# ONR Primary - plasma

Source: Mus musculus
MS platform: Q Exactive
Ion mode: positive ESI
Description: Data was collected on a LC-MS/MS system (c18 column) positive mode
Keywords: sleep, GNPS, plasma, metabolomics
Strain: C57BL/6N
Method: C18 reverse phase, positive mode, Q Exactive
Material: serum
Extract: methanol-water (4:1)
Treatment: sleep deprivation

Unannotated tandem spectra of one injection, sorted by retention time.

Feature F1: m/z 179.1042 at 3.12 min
56.9653 100
97.9913 51
116.0019 15
155.9747 7
139.0178 6
113.9638 4
179.1051 3
119.0488 3
102.9484 2
72.9375 2

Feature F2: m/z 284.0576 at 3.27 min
261.0418 100
284.0578 28
243.0314 12
187.0056 9
225.0221 8
262.0439 5
275.0572 4
89.0597 3
128.9633 2
72.9372 2

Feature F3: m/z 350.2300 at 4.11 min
350.2329 100
318.2062 40
286.1798 7
290.2118 7
319.2086 5
258.1859 2
332.2582 1
304.2059 1
332.1852 1
207.2637 1

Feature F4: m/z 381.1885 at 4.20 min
381.1854 100
362.2317 91
363.2346 50
330.2053 10
348.2156 9
265.1548 8
283.1647 7
239.2923 7
202.1225 7
172.0922 6

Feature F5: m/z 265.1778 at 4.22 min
265.1770 100
95.0853 3
232.1694 2
247.1667 2
81.0699 2
89.0599 2
97.0644 2
131.0860 2
71.0495 2
106.9233 2

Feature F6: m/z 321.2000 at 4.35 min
321.2037 100
257.1056 6
132.0134 3
109.1013 3
81.0698 3
154.8799 3
71.0897 3

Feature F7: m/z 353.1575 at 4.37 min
353.1572 100
99.0803 2
156.0769 2
124.0869 2
84.0809 1
91.0546 1
71.0859 1
288.9262 1
271.9147 1
230.0581 1

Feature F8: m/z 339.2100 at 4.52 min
339.2137 100
320.2242 5
218.9452 5
135.8579 5
62.0412 4

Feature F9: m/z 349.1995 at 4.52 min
349.1985 100
126.0220 14
107.0849 4
80.9479 4
317.2429 3
94.9972 3
210.9746 2

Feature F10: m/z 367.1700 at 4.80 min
367.1709 100
348.2516 6
355.8403 6
333.9041 6
336.3770 5
63.0370 4

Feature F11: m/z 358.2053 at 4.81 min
335.1891 100
317.1790 68
358.2039 36
336.1914 6
353.1985 6
349.2060 4
81.0699 3
95.0857 3
99.9870 3
170.0735 2

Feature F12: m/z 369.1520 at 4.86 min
369.1512 100
183.0631 50
187.0965 11
208.8269 7
363.2755 6
222.8729 6
70.0650 6
109.9720 6

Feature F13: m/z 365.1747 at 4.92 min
301.1317 100
319.1427 75
283.1210 32
324.1485 22
307.2722 20
126.0526 19
262.2142 16
342.1604 12
245.1055 9
265.1112 5

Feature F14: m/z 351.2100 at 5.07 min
351.2142 100
263.1619 33
333.2041 11
277.1779 5
287.1520 5
269.1428 4
178.0863 4
81.0701 3
236.2369 3
139.8895 3

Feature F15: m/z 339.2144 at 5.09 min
339.2135 100
84.9598 12
95.0861 7
91.9160 7
259.1083 6

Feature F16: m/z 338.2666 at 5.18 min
338.2690 100
95.0858 13
81.0701 6
67.0545 6
232.9284 5
320.2254 5
84.9600 4
111.0444 4
250.1510 4
69.9351 3

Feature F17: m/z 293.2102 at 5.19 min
293.2089 100
95.0492 56
275.2001 43
137.0963 26
81.0701 24
95.0855 22
93.0699 19
67.0546 17
133.1011 16
119.0854 15

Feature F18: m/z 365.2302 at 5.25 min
365.2300 100
319.1728 4
324.1791 4
113.0601 2
136.8542 2
101.0990 2

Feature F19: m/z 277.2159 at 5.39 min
277.2135 100
93.0700 95
121.1012 86
107.0856 61
135.1168 55
81.0700 53
67.0547 44
79.0544 43
95.0855 43
235.1680 37

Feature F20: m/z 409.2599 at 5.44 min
409.2538 100
59.0497 4
327.0395 3
391.2452 3
291.7208 3
145.1017 3
55.9284 2

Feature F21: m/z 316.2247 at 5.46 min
316.2250 100
69.0701 5
95.0857 5
254.2471 5
83.0859 4
109.1019 4
187.9689 4
196.1949 4
107.0852 4
121.1005 4

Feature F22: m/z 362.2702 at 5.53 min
362.2690 100
299.1525 72
281.1411 25
317.1630 22
322.1690 18
91.9147 4
308.1105 3
76.9999 3

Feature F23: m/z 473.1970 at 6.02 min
473.1976 100
455.1866 36
319.1942 28
154.9415 27
210.9679 25
172.9524 24
337.2047 21
136.9309 17
228.9784 16
360.2220 8

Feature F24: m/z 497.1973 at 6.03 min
479.1867 100
343.1945 65
497.1980 22
154.9416 21
172.9524 19
210.9680 19
228.9782 14
136.9311 12
480.1911 11
184.0731 9

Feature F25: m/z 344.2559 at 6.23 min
344.2565 100
95.0855 8
81.0703 7
303.1736 6
83.0859 5
109.1009 5
57.0705 5
186.2218 5
97.1015 4
97.0652 4

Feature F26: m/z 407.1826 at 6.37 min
407.1829 100
325.1460 21
343.1563 18
366.1737 10
323.1277 3
384.1610 2
129.0529 2
365.2279 2
344.1569 1
83.0854 1

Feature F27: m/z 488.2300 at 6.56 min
401.1663 100
419.1768 85
424.1827 28
488.2339 27
442.1955 13
383.1569 10
444.2591 8
402.1715 7
420.1851 7
142.9380 6

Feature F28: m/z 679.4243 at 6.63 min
341.1789 100
359.1896 73
382.2055 26
89.0598 10
400.2158 9
342.1819 6
377.2008 6
360.1953 6
133.0859 5
87.0442 4

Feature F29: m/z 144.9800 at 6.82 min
121.9661 100
62.9294 23
103.9555 17
144.9821 17
131.9617 2
135.9817 2
122.0191 2
81.0145 1
80.9395 1
122.9698 1

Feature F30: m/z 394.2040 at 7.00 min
353.1763 100
371.1876 98
394.2039 54
351.1604 28
354.1786 14
372.1933 7
385.2065 6
154.0573 4
217.1968 4
71.0859 3

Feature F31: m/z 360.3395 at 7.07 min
319.2244 100
324.3622 80
360.3392 78
320.2283 13
325.3658 7
184.2060 4
186.2216 3
95.0855 2
320.2617 1
93.0701 1

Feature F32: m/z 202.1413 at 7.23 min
111.9684 100
119.9572 51
129.9789 29
152.9945 23
125.0960 8
137.9680 6
160.9842 5
78.9307 5
145.1018 5
97.1017 4

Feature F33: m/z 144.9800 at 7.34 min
121.9661 100
62.9294 23
103.9556 19
144.9821 16
131.9617 3
135.9817 2
122.9698 1

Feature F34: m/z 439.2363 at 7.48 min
319.1942 100
337.2049 75
360.2212 39
393.2299 13
320.1974 9
338.2082 8
89.0597 4
361.2249 2
351.2221 2
133.0860 1

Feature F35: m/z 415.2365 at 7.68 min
376.3186 100
377.3218 55
313.2046 23
378.3244 13
331.2146 9
295.1939 6
336.2199 6
119.0854 5
369.2306 3
415.2339 2

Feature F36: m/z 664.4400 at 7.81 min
383.1669 100
354.2088 25
384.1686 12
382.1670 11
360.2346 9
382.2061 8
383.2125 5
59.0496 5
55.9349 4
72.9375 4

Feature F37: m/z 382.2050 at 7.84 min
354.2088 100
129.0478 51
145.0427 45
364.2638 33
72.9375 24
336.8946 21
382.2034 11
198.0907 10
352.1935 10
218.8687 9

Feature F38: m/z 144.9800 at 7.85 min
121.9661 100
62.9295 24
103.9556 21
144.9821 15
131.9617 3
135.9818 2
122.9697 1
80.9396 1

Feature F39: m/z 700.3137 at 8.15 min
659.2871 100
660.2934 18
59.0495 13
700.3152 10
89.0595 5
57.0340 3
326.9134 3
97.8536 2

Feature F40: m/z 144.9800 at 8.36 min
121.9661 100
103.9556 23
62.9295 22
144.9821 14
131.9617 3
135.9818 2
122.9698 1
80.9395 1

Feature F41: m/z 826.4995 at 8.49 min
329.2423 100
88.9974 40
432.1922 22
826.5005 21
59.0496 14
162.9068 11
446.1714 9
330.2459 7
429.1652 3
476.2164 3

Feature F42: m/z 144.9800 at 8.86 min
121.9661 100
103.9556 24
62.9295 23
144.9821 15
131.9617 3
135.9818 2
122.9697 1
80.9395 1

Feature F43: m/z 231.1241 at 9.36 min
231.1216 100
148.0868 55
189.1135 36
190.0972 36
149.0822 12
107.0605 10
149.0711 10
150.0668 8
190.0593 7
174.1279 7

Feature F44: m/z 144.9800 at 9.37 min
121.9661 100
103.9556 26
62.9295 23
144.9822 14
131.9617 4
135.9818 1
122.9697 1

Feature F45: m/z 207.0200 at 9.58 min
115.9641 100
156.9907 22
133.9746 20
165.1136 11
184.0015 8
165.9909 6
207.0177 6
148.0869 5
166.0975 4
116.9727 4

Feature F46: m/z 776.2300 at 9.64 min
355.0700 100
299.0611 95
91.0574 85
285.0093 66
73.0471 64
359.0284 53
223.0638 36
167.0555 34
225.0433 31
371.1013 30

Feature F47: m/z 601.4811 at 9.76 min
601.4764 100
321.2395 15
217.1220 12
319.2223 11
229.0022 9
81.0700 9
204.9636 7
166.0609 6
59.0498 5

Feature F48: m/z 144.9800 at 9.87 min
121.9661 100
62.9295 23
103.9556 22
144.9821 17
131.9617 3
135.9818 2
122.9700 1

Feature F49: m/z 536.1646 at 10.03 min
299.0612 100
167.0556 38
149.0452 18
91.0574 16
281.0509 14
344.9767 13
115.9641 13
239.0958 11
73.0470 7
471.7935 6

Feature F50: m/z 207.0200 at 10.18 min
115.9641 100
133.9746 23
156.9906 23
184.0014 10
165.9910 8
207.0175 6
116.9724 5
129.9797 3
142.9750 2
138.9799 2

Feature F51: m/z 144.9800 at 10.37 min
121.9661 100
62.9295 24
103.9556 22
144.9821 16
131.9617 3
135.9817 2
122.9698 1

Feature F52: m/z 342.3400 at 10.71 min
283.2632 100
117.9593 15
342.3358 13
284.2653 10
117.9306 7
119.0461 6

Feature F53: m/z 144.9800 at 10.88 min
121.9662 100
103.9556 22
62.9295 22
144.9822 16
131.9617 3
135.9819 2

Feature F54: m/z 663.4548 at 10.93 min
495.2655 100
439.2041 67
551.3279 46
327.0773 41
607.3900 34
383.1391 34
57.0704 10
496.2684 9
552.3322 8
59.0497 8

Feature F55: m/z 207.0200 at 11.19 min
115.9641 100
133.9746 23
156.9907 21
184.0015 8
165.9910 7
207.0174 5
116.9724 5
129.9799 4
138.9798 3
142.9747 2

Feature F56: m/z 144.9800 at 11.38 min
121.9661 100
62.9295 22
103.9556 22
144.9822 16
131.9617 3
135.9819 2
122.9697 1

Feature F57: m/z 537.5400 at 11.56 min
282.2784 100
281.2949 29
299.3044 21
283.2835 8
467.8383 4
115.9642 3
468.8470 3
240.8176 2
376.2553 2
118.0984 2

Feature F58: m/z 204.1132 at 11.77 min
121.9661 100
181.0032 56
144.9821 40
162.9927 28
139.9767 15
103.9555 14
113.9637 11
62.9294 7
190.9987 5
154.9902 3

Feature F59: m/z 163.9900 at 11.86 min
121.9578 100
123.9547 58
113.9636 27
100.0243 22
80.9314 21
139.9683 13
82.9283 11
140.9724 9
131.9742 9
123.0402 8
